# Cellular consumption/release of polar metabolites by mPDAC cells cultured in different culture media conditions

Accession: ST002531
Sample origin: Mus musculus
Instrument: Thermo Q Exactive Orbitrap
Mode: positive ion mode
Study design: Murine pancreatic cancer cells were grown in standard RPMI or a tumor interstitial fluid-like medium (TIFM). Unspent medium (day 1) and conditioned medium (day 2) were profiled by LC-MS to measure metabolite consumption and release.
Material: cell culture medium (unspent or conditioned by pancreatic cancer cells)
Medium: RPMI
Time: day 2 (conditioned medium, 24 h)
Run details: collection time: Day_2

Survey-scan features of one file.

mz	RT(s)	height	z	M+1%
125.108	331	4.4e4	-	-
201.113	333	6.0e4	-	-
165.076	334	3.6e5	-	-
312.112	334	1.8e5	-	-
166.063	334	9.1e4	-	-
553.866	334	7.7e4	-	-
247.140	334	7.5e4	-	-
166.112	334	6.3e4	-	-
171.138	334	5.8e4	-	-
335.051	334	5.7e4	-	-
215.139	334	5.4e4	-	-
385.326	334	5.3e4	-	-
206.123	334	4.5e4	-	-
192.144	335	1.2e5	-	-
184.118	335	8.0e4	-	-
189.124	335	7.6e4	-	-
263.136	335	6.2e4	-	-
364.343	335	5.9e4	-	-
211.170	335	5.6e4	-	-
424.002	335	5.1e4	-	-
213.114	335	4.6e4	-	-
304.213	336	7.7e4	-	-
239.150	336	6.8e4	-	-
261.161	336	6.1e4	-	-
163.076	336	4.6e4	-	-
332.186	337	1.5e5	-	-
187.058	337	1.4e5	-	-
205.119	337	5.4e4	-	-
203.103	337	5.2e4	-	-
314.180	337	5.2e4	-	-
444.896	337	5.1e4	-	-
146.082	339	2.1e5	-	-
145.118	339	2.0e5	-	-
139.098	339	1.2e5	-	-
214.065	339	1.2e5	-	-
159.528	339	6.4e4	-	-
326.197	339	5.9e4	-	-
315.167	339	4.9e4	-	-
189.074	340	3.0e5	-	-
338.119	341	6.8e4	-	-
